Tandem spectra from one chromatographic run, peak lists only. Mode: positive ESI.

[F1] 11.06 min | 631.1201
61.8905	7
110.1037	7
123.1164	11
139.1055	8
158.9666	16
226.7994	8
226.9497	100
227.9549	16
289.1316	7
294.9370	14
362.9222	25
363.9230	8
377.2701	8
382.2935	12
441.0874	7
484.9913	7
515.4778	7
533.4235	7
613.5466	9
628.5651	8
628.6044	9
631.1169	13

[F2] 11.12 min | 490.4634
138.8664	39
158.9606	29
162.0581	25
164.9421	34
200.7722	20
215.0873	20
226.9494	50
240.9109	25
241.9153	23
276.9292	28
277.1747	29
321.1653	20
409.3162	22
420.1837	30
434.4377	19
449.3637	19
471.2447	19
487.3392	25
488.3263	21
488.3822	47
488.4080	20
490.4586	100

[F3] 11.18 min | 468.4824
172.1131	62
184.2020	52
202.2142	24
209.1484	25
212.2304	58
213.2238	40
228.1668	17
230.2467	100
231.2540	69
267.1397	32
283.2588	40
311.2859	38
319.1251	15
351.1731	36
352.8672	33
422.4399	49
450.4591	32
453.3257	36
465.2907	23
465.3636	25
466.2426	32
466.3080	24

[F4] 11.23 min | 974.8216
226.9541	52
239.0897	22
294.9334	21
309.1322	65
309.1737	35
309.2083	29
310.1263	32
312.3368	20
317.9296	23
422.8867	21
430.9120	100
432.9214	21
498.8959	61
502.8664	21
566.8909	59
634.8770	53
683.1506	23
685.4269	32
686.4781	20
702.8653	41
907.6443	24
971.7141	29

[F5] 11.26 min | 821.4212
45.0429	24
86.9134	20
158.1109	23
158.1520	17
161.1037	48
163.1179	16
184.0689	30
226.9535	16
239.1786	17
280.2484	17
434.8947	16
480.8471	18
490.8686	16
650.5240	16
684.5298	16
685.4321	100
686.4357	39
755.4877	17
761.4937	20
804.5529	25
817.6356	18
819.6024	17

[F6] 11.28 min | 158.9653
130.0658	100
146.0840	96

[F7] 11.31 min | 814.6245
148.1157	64
150.1243	69
153.1318	53
184.0694	87
226.9497	100
253.1599	58
277.1793	64
325.0605	58
332.9068	56
352.9039	55
378.8539	56
379.4619	67
607.4890	58
675.5338	56
747.5326	56
758.6287	58
776.1661	59
797.5681	59
811.7967	53
812.5319	55
812.7360	55
812.8454	72

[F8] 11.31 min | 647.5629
141.0870	65
174.9380	100
191.1027	73
226.9493	71
233.0805	67
242.9222	71
242.9452	59
261.1365	64
264.1535	67
289.1103	65
358.3650	85
421.2421	73
439.3243	62
506.5102	68
571.4402	82
613.3958	73
639.4301	61
643.9741	62
644.5344	61
644.5985	62
645.5229	79
645.6345	68

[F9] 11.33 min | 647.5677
158.9621	33
175.9500	26
181.1590	33
184.0672	31
208.9328	28
226.9520	100
242.9272	41
243.0264	31
311.9532	34
341.3028	29
352.4043	27
362.9250	31
387.3297	31
399.8775	26
411.2004	29
430.9199	36
488.8788	26
577.5294	30
581.4267	29
645.5499	48
645.5643	33
645.5814	35

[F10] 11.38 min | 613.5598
135.0029	54
145.1037	47
150.9914	50
158.9711	44
195.0974	60
206.2113	51
211.1441	47
270.9748	82
283.2592	53
284.2733	47
304.8148	64
305.1830	40
312.3208	40
328.3335	49
341.2046	47
473.0292	41
529.3612	46
541.5066	40
570.3452	43
579.1139	43
579.5386	46
611.5314	100

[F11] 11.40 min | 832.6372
163.0391	38
184.0741	100
226.9528	95
227.0629	39
228.9519	43
246.8586	43
275.1607	37
275.2729	40
345.1134	42
352.2590	36
354.8860	35
362.9233	58
395.2775	34
430.9105	54
504.8661	36
541.8392	42
556.8544	36
571.8655	37
573.1457	35
734.5569	34
812.5082	35
829.4795	38

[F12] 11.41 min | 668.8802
121.1008	31
122.0922	47
218.9133	28
226.9509	65
227.9418	25
311.2982	42
352.8977	24
362.9318	35
382.3630	27
393.3304	28
401.2114	28
430.9250	32
431.9118	28
498.9004	25
533.4366	30
553.7657	27
610.5688	24
665.5414	50
666.5439	27
666.6367	100
666.6996	30
667.1670	24

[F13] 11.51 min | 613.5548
121.0988	22
137.1257	22
139.0164	22
200.9581	24
213.8143	31
216.9434	25
226.9588	22
227.9511	22
302.1917	26
312.3318	26
333.1674	23
375.1637	22
407.1498	29
539.3565	21
550.3735	23
555.4807	22
556.3951	22
566.3431	25
578.8698	35
611.5091	33
611.5421	49
613.5508	100

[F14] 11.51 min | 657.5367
128.1567	81
158.9621	78
163.0698	86
164.0058	71
224.1265	69
262.2463	71
277.2634	74
309.1708	86
341.3258	71
352.2818	74
372.2914	100
389.2627	78
500.4821	88
501.4801	74
502.8755	69
518.4910	84
519.4974	83
601.4283	69
640.8465	74
644.5677	66
654.5896	84
655.5568	69

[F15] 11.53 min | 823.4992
104.9501	27
158.9619	74
184.0757	58
216.9280	27
226.9499	100
227.9565	29
282.2704	28
362.9329	27
397.2896	27
420.8796	30
547.3870	26
550.5466	33
597.5912	27
619.4975	29
639.5285	31
682.5500	27
685.6036	27
760.5295	34
804.5831	29
805.5174	27
820.5258	35
820.6418	36

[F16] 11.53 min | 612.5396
165.1593	41
216.9260	40
226.9568	51
247.2029	38
283.2573	50
284.2621	39
312.2985	42
312.3301	60
469.9891	44
505.2202	40
509.0049	48
517.3403	40
549.3152	44
549.3478	38
553.4906	53
555.4343	40
581.5435	38
585.7576	52
595.5412	38
609.4122	42
610.3426	53
612.5319	100

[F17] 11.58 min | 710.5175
130.1552	25
147.1140	27
180.0880	26
211.7926	29
226.9503	40
255.2149	30
337.1981	24
371.1804	24
377.2943	26
409.3734	29
435.2972	24
456.4206	24
521.1077	26
538.6146	24
551.3320	24
556.5074	100
556.5892	24
557.5032	35
655.5740	24
663.4573	35
707.5068	29
708.5579	27

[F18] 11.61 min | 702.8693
107.0467	3
149.8690	3
149.9664	3
158.9650	9
185.7928	3
226.9501	100
227.9521	8
294.9374	7
295.9333	3
362.9238	33
430.9106	11
433.3635	3
501.1677	3
544.3000	3
548.5332	4
561.5070	3
564.4609	4
613.6439	4
684.6282	3
699.5968	4
700.4423	4
700.5165	4

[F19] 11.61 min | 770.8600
130.0185	9
158.9672	10
184.0672	12
222.1326	10
226.9494	100
275.1572	8
314.2761	9
362.8569	9
362.9257	90
430.9114	57
431.9197	11
438.1881	9
624.8046	9
650.7925	9
660.5659	10
687.6448	23
700.5035	9
701.4807	9
701.5352	12
705.4923	10
759.2938	9
767.6086	9

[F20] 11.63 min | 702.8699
49.9483	5
105.1314	5
158.9618	19
226.9506	100
227.9515	10
244.1752	5
294.9371	18
362.9236	43
393.2870	6
409.2711	6
417.2606	6
430.9102	17
430.9897	6
431.9186	7
498.9031	6
510.3150	5
510.5667	7
544.5416	6
566.8963	7
582.4798	5
699.5410	5
700.6434	7

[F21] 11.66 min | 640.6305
158.9627	49
226.9495	86
284.2546	44
298.9084	40
301.2099	39
311.2938	95
312.3182	36
329.1947	39
342.3179	39
352.2475	48
356.3484	100
362.9191	36
366.2860	47
384.3793	39
397.2211	37
419.2372	48
437.1977	51
541.4822	36
585.2794	42
603.8537	47
637.5916	61
638.6065	39

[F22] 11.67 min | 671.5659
131.0979	22
154.0492	20
158.9616	21
159.1087	19
200.9464	20
226.9503	100
228.9607	19
283.2595	45
297.1367	20
298.9153	19
311.2954	35
318.9263	23
405.2872	21
465.2737	20
467.0773	26
467.3611	20
515.3682	20
668.4976	24
668.6016	45
669.5219	21
669.5892	28
669.6244	35

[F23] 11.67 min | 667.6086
158.9638	50
166.1033	20
222.9900	18
226.9499	100
283.2557	56
283.3064	18
298.9188	17
311.2887	49
312.3257	20
316.1122	18
324.2192	20
336.9225	21
356.3469	18
362.9314	24
382.3315	22
382.3665	27
389.2148	25
525.4774	18
541.4637	18
543.0431	18
665.5302	40
667.6039	56

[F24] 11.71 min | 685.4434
153.1625	11
158.9608	11
164.0072	14
200.9587	10
226.9477	10
309.1157	11
311.2455	10
322.1683	10
326.2918	11
355.0844	15
359.0232	10
372.1850	12
414.8525	12
429.1113	10
433.3076	10
457.4707	10
533.9717	10
550.2957	13
599.6461	12
619.5276	39
682.5436	20
685.4354	100

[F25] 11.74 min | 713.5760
158.9698	35
226.9535	58
242.9237	37
324.1020	28
325.2694	47
333.9474	38
361.2079	30
382.3638	28
445.3295	29
541.4978	28
556.5067	100
557.5069	52
557.5581	52
573.5326	28
644.5936	28
645.6039	28
647.5511	31
667.4844	41
670.4861	29
711.5096	36
711.5618	55
713.5680	74

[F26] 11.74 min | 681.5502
125.0973	58
144.0182	49
158.9588	47
163.1417	50
221.0791	59
226.9495	64
270.9741	78
271.0887	57
276.9160	48
309.9865	52
334.1982	47
362.9185	53
387.4091	52
429.0912	93
475.0168	43
542.4918	54
542.5430	50
615.5018	52
619.6070	61
678.7621	44
679.4622	66
679.5162	100

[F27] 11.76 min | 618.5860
158.9632	14
195.1357	14
223.1354	17
226.9506	22
252.9420	14
277.7795	15
284.2913	14
311.2909	80
312.2963	15
312.3222	29
320.2167	17
338.3383	100
339.3412	37
357.0303	15
425.2694	15
472.2150	15
491.3047	14
516.3708	15
559.4191	15
587.3355	15
615.2358	14
618.5795	62

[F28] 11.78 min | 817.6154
184.0644	63
218.1221	67
218.1692	81
226.9498	100
258.0766	74
270.9710	89
309.1666	67
328.1418	59
430.8982	64
465.0162	59
480.8946	63
629.2369	71
651.5180	60
673.5466	59
678.5287	59
695.5531	69
725.5062	57
747.5449	57
751.5418	90
804.5498	60
815.6912	57
815.7760	61

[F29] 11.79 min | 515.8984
93.9132	31
158.9654	38
226.9526	100
236.0786	28
242.9246	30
242.9323	37
242.9434	49
243.0574	27
243.9394	44
252.9643	50
277.0740	28
381.2840	51
434.8842	33
460.3657	28
475.4536	27
475.7095	24
487.6657	24
508.7206	32
513.2301	28
513.3237	41
513.4255	28
514.2444	32

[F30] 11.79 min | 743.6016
125.0191	42
200.9548	47
216.9224	51
270.9818	90
293.2925	40
296.2219	49
301.1443	43
337.2913	48
362.9268	49
365.3047	84
367.3107	41
430.9115	51
447.9173	48
459.3932	45
487.3056	41
498.8992	42
515.4133	44
703.5861	48
737.5292	44
741.6063	50
741.7072	100
743.5913	73

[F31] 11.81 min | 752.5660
125.0818	47
158.9614	96
159.1169	49
175.0312	48
193.1938	52
205.1388	47
226.9503	100
385.1499	43
389.3062	47
399.0442	51
401.2085	42
430.9297	55
433.3692	43
437.9691	49
465.6960	48
576.4805	47
616.4972	48
628.9002	48
685.7969	45
701.4697	44
749.5832	72
750.5255	42

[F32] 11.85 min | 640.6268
82.9926	10
101.9622	13
158.9561	16
226.9473	15
226.9727	12
283.2609	11
311.2955	11
312.2667	10
340.3544	12
356.3477	19
357.3584	20
362.9296	12
371.1598	12
372.1649	10
439.1430	16
475.2554	10
565.3734	13
574.5186	10
600.3656	15
638.5528	10
638.6058	19
640.6264	100

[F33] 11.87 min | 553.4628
121.1053	16
123.1163	12
147.1135	13
158.9552	14
163.1027	12
200.9665	14
216.9162	23
224.1026	13
226.9526	47
257.0748	14
268.3021	15
283.2767	18
311.3042	26
329.1953	15
346.1934	14
361.3019	16
416.1242	14
497.4389	14
518.3400	21
536.5326	14
550.6298	22
553.4568	100

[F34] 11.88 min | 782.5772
149.0522	30
157.1183	30
184.0702	30
226.9505	100
240.8890	37
251.0829	32
305.1758	31
323.3036	32
362.9198	28
389.3135	34
395.1947	29
405.3005	60
406.3010	29
447.9013	30
447.9434	29
485.2652	41
573.4794	30
578.3241	33
599.4980	28
709.7524	30
780.6000	33
782.5742	52

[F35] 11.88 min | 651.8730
122.0956	35
158.9577	37
174.9393	42
208.2638	35
226.9531	89
227.9540	40
235.1631	36
242.9202	39
243.9358	100
268.9541	33
314.9928	36
353.2380	43
367.2279	42
368.3947	42
377.3279	39
379.9230	33
431.0279	36
515.7485	39
587.4670	36
649.4755	57
649.5307	57
649.5966	36

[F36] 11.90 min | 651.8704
106.0084	34
158.9639	39
159.9938	47
176.9336	36
226.9463	100
242.9292	49
243.9385	36
244.9387	35
246.9438	55
256.9734	40
270.9822	49
329.2282	35
406.3003	35
420.3433	42
482.0271	35
509.3512	36
512.9801	37
556.8562	41
574.8344	40
588.5333	71
611.5492	38
649.5121	87

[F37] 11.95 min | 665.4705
109.1023	12
153.9189	12
158.9603	24
226.9510	100
294.1726	17
304.2146	12
311.2886	16
312.3196	12
353.1264	14
362.9232	16
367.2585	14
401.3676	15
421.2976	13
430.9121	24
500.8887	13
524.4803	19
525.4869	19
529.4166	12
662.4626	13
662.6055	31
663.5295	12
663.6017	12

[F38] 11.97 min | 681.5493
144.0159	5
202.9933	6
243.9518	6
277.1706	6
321.2399	5
343.0918	5
362.9294	4
398.3604	4
410.3686	5
457.1291	4
475.7279	4
524.4758	4
540.4857	5
542.4984	5
558.4800	5
595.5406	5
601.1453	4
625.1935	5
648.9429	6
679.4697	8
679.4944	8
681.5406	100

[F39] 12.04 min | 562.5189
71.9820	8
90.9821	10
123.0108	7
137.0585	9
151.8166	10
158.9633	30
211.1534	12
226.9518	100
307.1501	9
357.1263	10
389.3423	8
405.3470	8
429.2885	10
453.3621	10
488.8417	11
496.7450	11
519.2975	9
532.3597	9
559.4504	9
560.3426	12
560.4122	15
562.5216	24

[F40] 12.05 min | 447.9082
106.9567	41
107.9670	100
134.0735	56
158.9565	52
158.9791	72
160.9765	55
175.0287	67
176.0380	42
178.9869	55
179.0592	38
206.0545	68
247.1409	86
250.1863	54
259.0342	44
269.1540	49
297.7591	44
345.1591	44
359.2003	41
364.9796	39
399.2434	60
400.0824	40
445.3765	41

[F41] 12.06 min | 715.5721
117.0903	49
138.1458	59
226.9513	59
233.2190	46
247.2472	51
326.2726	52
335.2032	76
339.2878	100
390.2730	55
430.9138	82
477.3185	56
477.8314	48
539.5013	48
540.5043	74
554.4984	57
557.5134	100
559.4694	48
559.5258	51
576.9828	48
645.5042	48
671.3994	47
712.5289	79

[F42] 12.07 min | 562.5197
151.1459	12
158.9620	65
178.0361	11
226.9511	100
227.0008	8
231.0946	9
237.0711	9
256.2695	8
270.9648	12
281.2994	8
354.8897	9
357.1451	10
360.1049	10
361.2691	9
377.2403	13
421.2331	8
493.2978	8
559.4059	8
559.5491	11
560.3818	8
560.4294	8
562.5264	14

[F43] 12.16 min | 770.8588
108.0824	8
158.9635	13
207.1373	6
226.9498	79
227.9495	8
250.0062	6
290.2622	7
294.2984	9
294.9383	20
295.9488	9
298.9365	6
362.9248	100
430.9164	47
431.0606	7
434.9100	6
461.0241	6
494.5250	6
498.8853	10
520.4297	8
545.4615	7
566.8810	9
704.4636	6

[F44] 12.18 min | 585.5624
165.0565	18
176.1611	21
176.9937	18
180.1405	20
200.9548	21
226.9472	100
228.9516	19
243.9431	21
285.3017	20
311.2880	57
318.0707	24
442.8258	20
459.2313	19
518.4835	39
519.3447	18
520.4921	19
554.3549	19
554.7952	19
569.4796	22
578.0552	19
583.5339	45
585.5547	89

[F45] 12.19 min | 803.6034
122.0986	25
158.9603	24
226.9501	66
244.9277	23
263.1272	27
294.9376	24
358.2379	27
362.9287	100
364.9549	22
383.2926	27
430.9110	35
430.9593	26
497.2257	24
508.3349	26
530.9124	24
556.8631	24
596.9623	27
637.5413	25
706.9720	25
733.4810	41
801.6946	29
803.6073	30

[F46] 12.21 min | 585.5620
104.0696	29
107.9666	44
111.1140	39
124.0870	33
175.9530	30
226.9496	36
243.9387	62
244.9437	42
270.9769	38
283.2608	76
315.0069	38
385.1803	41
408.8812	37
447.3332	40
486.2490	36
518.4910	71
525.2093	33
565.4391	35
582.8961	30
583.3568	35
583.5192	42
585.5540	100

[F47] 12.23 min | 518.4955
109.1001	100
158.9619	67
166.0959	96
226.8713	96
226.9642	73
243.9456	71
249.9088	84
263.1229	86
269.0259	82
272.2915	82
285.8872	71
381.3006	100
400.9090	82
437.3649	88
451.1907	94
459.4241	98
460.3283	82
479.3267	69
488.8578	63
502.7103	90
516.2456	57
516.3405	80

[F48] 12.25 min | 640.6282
158.9622	42
226.9511	30
250.1574	15
283.2636	29
284.2587	17
285.2857	15
286.0690	15
301.2142	19
311.9365	16
312.3176	40
313.3326	16
356.3527	16
371.1374	18
387.2524	18
424.8894	20
430.9540	19
431.3464	14
433.1493	17
440.0689	14
503.5003	14
606.9041	15
640.6213	100

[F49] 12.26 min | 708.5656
158.9616	27
243.9426	28
294.2850	29
299.2222	30
343.1891	28
345.1937	26
362.9225	26
364.0370	30
430.9131	37
439.1473	29
439.8729	29
483.8796	26
500.9507	30
515.8845	26
551.3541	27
556.5096	58
557.5051	35
580.9584	33
655.4553	29
705.3884	28
705.5344	31
708.5606	100

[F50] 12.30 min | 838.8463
130.1573	6
158.9639	7
167.9727	7
184.0719	6
186.9665	7
226.9495	41
263.2831	7
272.2001	9
294.9357	13
295.0125	6
362.9260	50
363.9387	9
430.8677	7
430.9120	100
431.9102	15
497.8976	7
498.8979	27
499.9234	6
566.8834	17
634.8724	6
663.8438	6
836.6863	7

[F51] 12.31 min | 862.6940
109.0982	36
158.9628	62
171.1133	38
208.1322	35
226.9518	62
247.1499	34
254.2005	35
265.1938	34
302.2025	35
329.1526	32
351.6667	45
362.9237	42
410.3029	42
430.9142	100
434.8942	34
477.4525	32
500.3689	42
545.3139	47
589.0022	32
797.6231	40
858.6096	33
860.6005	34

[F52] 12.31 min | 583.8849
127.9408	32
132.9839	31
142.1198	36
158.9595	65
181.0847	35
184.9810	37
186.8088	38
218.9198	42
226.9487	66
226.9825	44
235.1301	32
239.1178	31
270.2838	39
282.2806	34
295.1663	37
311.2967	100
312.3034	48
327.2213	32
465.2068	40
518.4813	31
554.9144	42
582.3777	37

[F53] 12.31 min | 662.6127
127.1098	21
183.2161	24
226.9483	48
250.7904	17
257.2316	19
321.2475	21
324.0413	20
346.3162	21
393.9115	18
398.9965	17
400.0579	22
420.8774	22
465.2239	19
523.4467	19
523.4717	19
524.4682	17
542.8875	18
592.5312	19
600.4702	17
646.6458	20
660.6525	19
662.6071	100

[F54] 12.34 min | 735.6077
158.9614	56
159.9708	26
226.9518	100
294.9438	25
295.1522	25
353.2868	23
362.9281	50
420.8850	24
423.8772	26
430.9124	49
431.9096	21
461.9215	22
498.8898	35
566.8897	34
569.6661	27
578.5005	54
665.5959	21
668.5556	25
676.4642	59
726.9444	29
733.5437	28
735.6154	40

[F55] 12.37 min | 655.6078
107.9666	31
131.0845	28
158.9685	28
167.0457	26
226.9478	65
245.2274	28
252.1461	33
270.9771	26
277.1407	32
279.1110	27
299.2081	33
304.2904	26
311.9396	30
362.9582	28
434.8808	28
502.4292	38
518.4940	29
519.4831	44
591.4989	60
599.4638	28
653.5847	64
655.6066	100

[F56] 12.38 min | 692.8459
69.0260	37
132.9829	38
147.0074	38
218.9183	34
226.9495	100
257.1736	36
280.2352	37
282.3067	36
284.9102	34
309.1321	33
319.1861	45
345.2078	61
379.9053	35
420.8872	52
434.8807	35
493.1105	34
530.8262	33
538.5838	41
540.4838	33
640.4789	32
689.6133	48
690.5624	52

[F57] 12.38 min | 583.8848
106.9460	29
158.9628	65
174.9439	48
181.0817	45
189.0223	39
226.9499	100
243.9449	71
244.9219	58
244.9748	34
283.2633	32
284.2953	30
309.0342	30
311.2898	29
336.9230	28
354.2180	35
355.1432	35
516.2318	35
525.4554	29
550.6064	40
552.3019	37
567.4509	48
583.8809	40

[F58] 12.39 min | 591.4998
125.0215	14
132.9905	10
149.1372	11
158.9622	10
216.9110	11
226.9518	11
256.9568	12
267.1175	10
311.2903	24
335.1729	12
357.3468	14
394.1475	11
431.4037	11
433.3848	13
461.2076	12
482.7378	11
508.8022	11
531.3578	10
561.6664	15
565.4248	11
589.4570	12
591.4916	100

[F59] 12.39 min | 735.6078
111.1203	19
120.0547	19
125.1305	18
146.1669	15
158.9583	17
167.1768	16
203.0300	16
226.9502	100
232.8872	15
270.9791	20
294.9411	18
362.9180	24
430.9164	44
448.1496	15
498.9044	15
578.4896	25
579.4975	20
670.5623	16
676.4595	24
733.3178	18
733.5831	29
735.6072	51

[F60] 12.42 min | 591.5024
158.9663	6
216.9202	4
223.1363	5
255.9857	4
266.1728	5
281.2087	4
298.9644	4
311.2956	4
366.9003	4
367.4224	4
375.3181	5
408.2385	5
420.3265	5
421.4854	4
425.3078	5
502.5459	4
530.4376	4
554.4644	6
563.4600	4
588.4951	4
589.5184	4
591.4956	100

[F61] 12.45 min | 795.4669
90.9781	12
108.9526	11
158.9637	100
184.0723	11
226.9504	95
228.9552	13
253.1896	13
320.2319	10
325.1553	11
352.8943	10
362.9202	12
430.9208	12
469.3422	13
581.5815	11
592.5208	10
612.9654	12
617.5980	11
659.5095	14
659.5532	12
664.5657	10
679.4042	12
726.5209	11

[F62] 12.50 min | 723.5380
54.0245	10
149.1397	10
175.9557	12
178.0249	11
226.9495	20
289.8388	12
343.1904	17
362.9527	10
450.3251	14
523.1558	10
530.6569	14
570.5286	9
580.2199	11
591.4949	100
591.5900	19
592.5036	37
664.4802	9
685.4339	25
686.4443	21
719.5505	10
721.6074	10
723.5390	19

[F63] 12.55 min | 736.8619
158.9635	51
226.9536	93
228.9551	58
335.2603	49
339.0109	62
362.9280	77
367.2694	53
398.3007	77
404.9293	54
430.9190	74
463.0591	46
498.8958	82
591.4896	48
603.5322	46
603.9378	45
628.5447	59
667.5630	48
671.5671	53
677.4835	48
716.4926	47
728.0384	48
733.5320	100

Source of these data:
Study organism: Bryozoan and Tunicates
Acquired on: maXis
Preparation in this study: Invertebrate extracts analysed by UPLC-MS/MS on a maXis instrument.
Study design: Extracts of bryozoan and tunicate invertebrates from a reef were profiled by UPLC-MS/MS for molecular networking.
This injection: material: invertebrate extract (bryozoan or tunicate); method: UPLC-MS/MS, maXis
Study: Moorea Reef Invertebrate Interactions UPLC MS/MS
